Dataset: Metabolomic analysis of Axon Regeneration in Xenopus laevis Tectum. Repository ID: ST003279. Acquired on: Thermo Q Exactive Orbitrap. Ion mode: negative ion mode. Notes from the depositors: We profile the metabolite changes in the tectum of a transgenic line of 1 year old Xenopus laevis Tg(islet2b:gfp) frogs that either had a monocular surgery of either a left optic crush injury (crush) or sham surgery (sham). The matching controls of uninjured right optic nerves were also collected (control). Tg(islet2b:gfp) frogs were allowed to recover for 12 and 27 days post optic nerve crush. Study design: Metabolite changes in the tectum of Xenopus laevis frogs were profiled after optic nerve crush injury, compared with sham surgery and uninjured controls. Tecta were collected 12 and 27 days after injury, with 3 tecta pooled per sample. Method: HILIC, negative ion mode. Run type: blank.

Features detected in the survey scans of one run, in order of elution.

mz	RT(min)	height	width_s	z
146.965	10.01	1.1e3	11	-
138.859	10.01	1.1e3	11	-
306.919	10.01	1.1e3	11	-
159.844	10.01	1.1e3	11	-
146.960	10.01	1.1e3	11	-
300.902	10.01	1.0e3	11	-
154.898	10.01	9.5e2	11	-
94.924	10.01	9.5e2	11	-
270.975	10.01	8.7e2	11	-
288.937	10.01	8.5e2	11	-
246.930	10.01	8.4e2	11	-
452.923	10.01	8.1e2	11	-
332.946	10.01	7.8e2	11	-
216.937	10.01	7.7e2	11	-
993.425	10.01	7.4e2	6	-
87.727	10.01	7.4e2	54	-
235.926	10.01	7.1e2	11	-
230.900	10.01	7.0e2	11	-
116.971	10.01	7.0e2	11	-
172.831	10.01	6.7e2	11	-
222.080	10.01	6.6e2	9	-
156.895	10.01	6.6e2	11	-
135.075	10.01	6.3e2	11	-
150.946	10.01	5.4e2	11	-
136.862	10.04	5.0e3	11	-
166.832	10.04	4.8e3	11	-
146.938	10.04	4.6e3	11	-
126.880	10.04	4.0e3	11	-
186.883	10.04	3.8e3	11	-
161.842	10.04	3.7e3	11	-
272.932	10.04	3.3e3	11	-
194.915	10.04	3.1e3	11	-
182.896	10.04	2.9e3	11	-
187.860	10.04	2.0e3	11	-
128.877	10.04	2.0e3	11	-
192.928	10.04	1.9e3	11	-
136.909	10.04	1.7e3	11	-
148.949	10.04	1.6e3	11	-
179.902	10.04	1.6e3	11	-
169.873	10.04	1.5e3	11	-
160.953	10.04	1.5e3	11	-
320.887	10.04	1.3e3	11	-
168.875	10.04	1.3e3	11	-
164.947	10.04	1.1e3	11	-
145.941	10.04	1.0e3	11	-
130.983	10.04	1.0e3	11	-
178.948	10.04	1.0e3	11	-
135.970	10.04	9.7e2	11	-
148.007	10.04	9.7e2	11	-
256.050	10.04	8.9e2	11	-
142.981	10.04	8.6e2	11	-
196.912	10.04	7.5e2	11	-
228.994	10.04	6.7e2	8	-
80.974	10.12	1.7e4	6	-
82.953	10.12	3.0e3	11	-
175.959	10.12	1.6e3	11	-
325.185	10.12	1.2e3	19	-
421.227	10.15	8.3e3	11	-
87.726	10.15	5.5e2	35	-
180.972	10.25	1.0e4	6	-
91.876	10.25	6.5e2	52	-
87.726	10.27	7.3e2	61	-
132.867	10.33	2.0e4	6	-
188.971	10.33	1.6e4	9	-
421.227	10.33	9.0e3	8	-
127.000	10.33	8.3e3	11	-
248.961	10.33	7.3e3	6	-
164.927	10.33	7.0e3	13	-
384.936	10.33	1.3e3	9	-
80.973	10.40	2.4e3	6	-
635.646	10.40	3.5e2	14	-
180.972	10.43	1.4e4	6	-
128.959	10.43	4.1e3	14	-
82.971	10.51	1.7e4	9	-
92.006	10.51	1.3e4	9	-
90.979	10.51	1.0e3	20	-
118.930	10.51	5.4e2	27	-
141.016	10.51	3.3e2	16	-
90.993	10.59	7.7e2	11	-
208.064	10.61	1.9e4	5	1
170.870	10.61	1.8e4	17	-
188.971	10.61	1.8e4	16	1
132.867	10.61	1.7e4	5	-
204.944	10.61	1.5e4	16	-
172.867	10.61	1.2e4	28	-
242.944	10.61	9.9e3	9	-
134.864	10.61	9.8e3	9	-
421.227	10.61	9.6e3	8	1
158.846	10.61	8.7e3	17	-
127.000	10.61	8.3e3	5	-
197.807	10.61	8.0e3	16	-
164.927	10.61	7.4e3	22	-
119.034	10.61	7.0e3	5	-
248.961	10.61	5.8e3	5	-
195.810	10.61	5.6e3	16	-
258.916	10.61	5.1e3	28	-
136.862	10.61	4.7e3	20	-
218.093	10.61	4.6e3	28	-
186.883	10.61	4.6e3	27	-
235.084	10.61	4.4e3	17	-
199.805	10.61	4.3e3	16	-
166.832	10.61	4.2e3	17	-
194.915	10.61	3.8e3	28	-
140.985	10.61	2.8e3	30	-
265.148	10.61	2.7e3	27	-
172.994	10.61	2.7e3	17	-
182.896	10.61	2.5e3	33	-
126.880	10.61	2.4e3	17	-
262.976	10.61	2.3e3	9	-
203.947	10.61	2.2e3	17	-
119.946	10.61	1.8e3	22	-
326.904	10.61	1.7e3	24	-
196.947	10.61	1.5e3	27	-
310.931	10.61	1.4e3	27	-
214.135	10.61	1.4e3	27	-
189.858	10.61	1.4e3	27	-
311.169	10.61	1.2e3	22	-
226.966	10.61	1.2e3	27	-
320.887	10.61	1.2e3	27	-
186.103	10.61	1.1e3	24	-
148.949	10.61	1.1e3	20	-
114.989	10.61	9.9e2	27	-
386.918	10.61	9.0e2	24	-
339.200	10.61	6.1e2	20	-
89.023	10.61	5.5e2	20	-
87.731	10.61	5.0e2	9	-
197.383	10.67	3.2e2	20	-
210.931	10.70	1.3e3	11	-
172.941	10.70	1.3e3	27	-
200.119	10.70	1.2e3	17	-
348.918	10.70	1.0e3	27	-
202.948	10.70	7.8e2	27	-
142.981	10.70	7.4e2	17	-
148.006	10.70	6.2e2	20	-
132.953	10.70	5.6e2	16	-
993.478	10.72	3.7e2	13	-
164.835	10.77	2.1e4	11	-
102.956	10.77	1.5e4	9	-
242.944	10.77	7.6e3	12	-
107.993	10.77	4.0e3	23	-
194.988	10.77	3.2e3	17	-
332.946	10.77	1.0e3	27	-
154.898	10.77	9.7e2	16	-
209.934	10.77	7.1e2	16	-
156.895	10.77	7.0e2	16	-
211.065	10.77	6.4e2	27	-
91.876	10.77	6.1e2	30	-
142.974	10.77	5.3e2	16	-
993.403	10.80	4.4e2	11	-
208.934	10.82	3.6e3	17	-
232.915	10.82	2.2e3	27	-
166.924	10.82	2.0e3	27	-
130.956	10.82	1.6e3	27	-
218.963	10.82	1.3e3	17	-
234.912	10.82	6.5e2	11	-
80.974	10.87	2.1e4	8	-
134.864	10.87	6.3e3	6	-
789.540	10.87	1.0e3	49	-
635.676	10.90	4.0e2	13	-
180.973	10.98	2.1e4	8	-
421.227	10.98	1.1e4	9	-
128.959	10.98	8.2e3	8	-
248.961	10.98	7.6e3	8	-
105.959	10.98	3.1e3	6	-
316.948	10.98	2.5e3	11	-
789.524	10.98	1.2e3	32	-
87.726	10.98	9.3e2	11	-
384.936	10.98	8.0e2	20	-
194.988	11.01	4.1e3	9	-
87.727	11.01	8.3e2	26	-
635.664	11.01	4.4e2	9	-
119.034	11.03	1.5e4	9	-
170.944	11.03	4.0e3	20	-
87.727	11.03	6.7e2	20	-
993.418	11.13	5.5e2	12	-
992.506	11.13	4.4e2	22	-
441.388	11.16	4.4e2	13	-
180.972	11.18	1.5e4	6	-
134.864	11.18	1.3e4	6	-
421.227	11.18	1.2e4	9	-
119.034	11.18	1.1e4	8	-
136.862	11.18	6.0e3	5	-
248.961	11.18	5.5e3	6	-
235.084	11.18	4.5e3	13	-
194.988	11.18	3.5e3	9	-
136.861	11.18	2.0e3	9	-
87.728	11.24	6.2e2	40	-
102.956	11.26	1.4e4	11	-
132.867	11.26	1.2e4	6	-
84.950	11.26	3.0e3	11	-
158.990	11.26	1.7e3	9	-
134.864	11.34	3.1e3	13	-
208.934	11.42	1.9e4	6	-
127.000	11.42	1.4e4	6	-
170.833	11.42	5.0e3	6	-
194.988	11.42	4.9e3	6	-
286.081	11.42	3.4e3	11	-
87.725	11.42	1.1e3	24	-
82.971	11.44	2.9e3	9	-
82.953	11.47	6.3e3	9	-
87.728	11.50	8.1e2	30	-
190.928	11.52	1.1e4	8	-
421.227	11.52	6.1e3	9	1
202.987	11.52	5.4e3	9	-
270.975	11.52	2.1e3	9	-
311.169	11.52	9.6e2	11	-
118.004	11.52	7.9e2	27	-
110.999	11.52	7.2e2	29	-
84.950	11.55	2.1e4	6	-
188.971	11.55	2.0e4	8	-
119.034	11.55	1.6e4	6	-
92.927	11.55	1.4e4	8	-
127.000	11.55	1.4e4	8	-
210.931	11.55	1.1e4	8	-
170.870	11.55	1.1e4	9	-
94.989	11.55	1.0e4	9	-
105.959	11.55	9.4e3	13	-
242.944	11.55	9.1e3	9	-
128.959	11.55	8.8e3	8	-
164.927	11.55	8.5e3	9	-
94.924	11.55	8.0e3	9	-
170.944	11.55	7.8e3	9	-
248.961	11.55	7.8e3	8	-
107.993	11.55	6.5e3	8	-
256.959	11.55	5.0e3	11	-
130.956	11.55	4.5e3	5	-
194.988	11.55	4.2e3	6	-
172.830	11.55	4.2e3	8	-
96.986	11.55	3.5e3	9	-
158.978	11.55	3.3e3	11	-
218.963	11.55	2.9e3	17	-
96.959	11.55	2.9e3	14	-
232.915	11.55	2.8e3	13	-
238.932	11.55	2.8e3	17	-
179.902	11.55	2.7e3	6	-
160.915	11.55	2.6e3	9	-
166.924	11.55	2.6e3	13	-
186.103	11.55	2.4e3	6	-
172.941	11.55	2.3e3	11	-
172.994	11.55	2.2e3	23	-
196.947	11.55	2.1e3	13	-
132.953	11.55	1.9e3	5	-
162.912	11.55	1.7e3	9	-
116.971	11.55	1.7e3	13	-
132.952	11.55	1.7e3	5	-
310.931	11.55	1.6e3	19	-
142.981	11.55	1.5e3	13	-
324.947	11.55	1.5e3	11	-
234.912	11.55	1.4e3	5	-
142.974	11.55	1.4e3	8	-
230.900	11.55	1.2e3	16	-
338.963	11.55	1.2e3	16	-
240.929	11.55	1.1e3	17	-
183.889	11.55	1.0e3	23	-
197.963	11.55	9.8e2	5	-
191.946	11.55	9.8e2	15	-
217.963	11.55	9.0e2	11	-
386.075	11.55	4.6e2	19	-
159.844	11.57	1.5e4	13	-
170.833	11.57	9.4e3	8	-
187.860	11.57	7.5e3	8	-
168.836	11.57	5.9e3	9	-
286.912	11.57	4.9e3	6	-
119.946	11.57	4.4e3	8	-
262.976	11.57	3.0e3	8	-
209.934	11.57	2.9e3	6	-
316.948	11.57	2.7e3	8	-
235.953	11.57	2.6e3	6	-
129.975	11.57	2.6e3	9	-
288.909	11.57	2.4e3	6	-
330.964	11.57	2.2e3	13	-
200.119	11.57	1.9e3	9	-
174.828	11.57	1.7e3	6	-
156.895	11.57	1.6e3	6	-
257.919	11.57	1.6e3	9	-
228.903	11.57	1.4e3	8	-
264.935	11.57	1.4e3	24	-
121.943	11.57	1.3e3	13	-
211.931	11.57	1.3e3	8	-
398.951	11.57	1.0e3	17	-
212.928	11.57	8.6e2	13	-
279.056	11.57	8.3e2	11	-
237.861	11.57	8.2e2	12	-
220.871	11.57	8.0e2	21	-
126.904	11.57	5.7e2	11	-
162.834	11.60	1.5e3	11	-
87.731	11.60	3.8e2	14	-
87.725	11.68	9.0e2	23	-
163.839	11.70	2.1e4	7	-
170.870	11.70	1.9e4	7	-
136.862	11.70	1.8e4	7	-
189.858	11.70	1.8e4	7	-
127.000	11.70	1.8e4	7	-
188.971	11.70	1.6e4	7	-
190.928	11.70	1.6e4	8	-
102.956	11.70	1.5e4	5	-
128.959	11.70	1.4e4	5	-
82.971	11.70	1.4e4	7	-
204.944	11.70	1.3e4	10	-
119.034	11.70	1.2e4	7	-
172.867	11.70	1.2e4	5	-
92.006	11.70	1.1e4	7	-
180.899	11.70	1.0e4	10	-
248.961	11.70	9.8e3	7	-
170.944	11.70	9.8e3	7	-
184.886	11.70	7.6e3	10	-
158.990	11.70	6.8e3	15	-
242.943	11.70	6.6e3	7	-
136.861	11.70	6.6e3	7	-
92.927	11.70	6.3e3	7	-
186.883	11.70	5.7e3	10	-
421.227	11.70	5.2e3	7	-
140.912	11.70	5.0e3	7	-
94.924	11.70	4.9e3	7	-
202.987	11.70	4.9e3	7	-
93.007	11.70	4.9e3	7	-
189.931	11.70	4.9e3	7	-
256.920	11.70	4.8e3	15	-
203.947	11.70	4.7e3	10	-
258.916	11.70	4.7e3	7	-
178.942	11.70	4.5e3	21	-
194.915	11.70	4.2e3	10	-
113.988	11.70	4.1e3	7	-
166.924	11.70	3.9e3	7	-
238.932	11.70	3.9e3	7	-
381.160	11.70	3.8e3	18	-
94.989	11.70	3.8e3	7	-
154.898	11.70	3.7e3	15	-
232.915	11.70	3.7e3	8	-
262.976	11.70	3.7e3	7	-
221.852	11.70	3.6e3	7	-
160.915	11.70	3.5e3	7	-
172.941	11.70	3.4e3	7	-
107.993	11.70	3.3e3	8	-
169.873	11.70	3.2e3	7	-
152.883	11.70	3.1e3	16	-
171.870	11.70	3.1e3	7	-
118.930	11.70	3.0e3	10	-
162.834	11.70	2.8e3	10	-
138.859	11.70	2.7e3	7	-
150.941	11.70	2.7e3	7	-
196.947	11.70	2.7e3	7	-
191.855	11.70	2.6e3	7	-
150.886	11.70	2.6e3	8	-
236.096	11.70	2.5e3	7	-
162.912	11.70	2.4e3	8	-
257.919	11.70	2.4e3	15	-
222.080	11.70	2.3e3	7	-
146.965	11.70	2.2e3	7	-
188.861	11.70	2.0e3	10	-
157.871	11.70	1.8e3	19	-
265.148	11.70	1.6e3	8	-
181.899	11.70	1.5e3	10	-
247.890	11.70	1.3e3	12	-
335.797	11.70	1.2e3	15	-
226.966	11.70	1.2e3	18	-
168.989	11.70	9.6e2	48	-
210.842	11.70	9.4e2	18	-
324.874	11.70	8.6e2	13	-
208.940	11.70	8.3e2	30	-
119.975	11.70	7.4e2	21	-
208.845	11.70	7.0e2	21	-
268.801	11.70	5.9e2	13	-
172.083	11.70	4.9e2	15	-
188.897	11.74	1.7e3	8	-
87.724	11.74	6.7e2	29	-
189.858	11.85	2.0e4	6	-
257.819	11.85	1.9e4	8	-
255.822	11.85	1.8e4	8	-
163.839	11.85	1.6e4	8	-
193.815	11.85	8.5e3	6	-
221.852	11.85	5.8e3	8	-
259.816	11.85	5.7e3	8	-
119.946	11.85	3.9e3	8	-
126.880	11.85	3.3e3	8	-
178.942	11.85	2.9e3	9	-
188.897	11.85	2.9e3	6	-
150.941	11.85	2.8e3	9	-
238.932	11.85	2.5e3	8	-
142.909	11.85	2.5e3	10	-
128.877	11.85	2.4e3	13	-
330.964	11.85	2.3e3	6	-
185.865	11.85	2.1e3	6	-
168.836	11.85	2.1e3	11	-
130.956	11.85	1.9e3	9	-
203.799	11.85	1.6e3	8	-
118.930	11.85	1.6e3	6	-
253.827	11.85	1.4e3	18	-
228.903	11.85	1.2e3	8	-
87.729	11.85	1.2e3	16	-
152.938	11.85	8.9e2	24	-
159.869	11.85	8.8e2	13	-
258.819	11.85	8.7e2	13	-
87.725	11.85	5.1e2	24	-
136.862	11.87	2.0e4	8	-
201.802	11.87	2.0e4	8	-
204.944	11.87	1.9e4	6	-
128.959	11.87	1.9e4	5	-
172.867	11.87	1.6e4	8	-
180.899	11.87	1.6e4	6	-
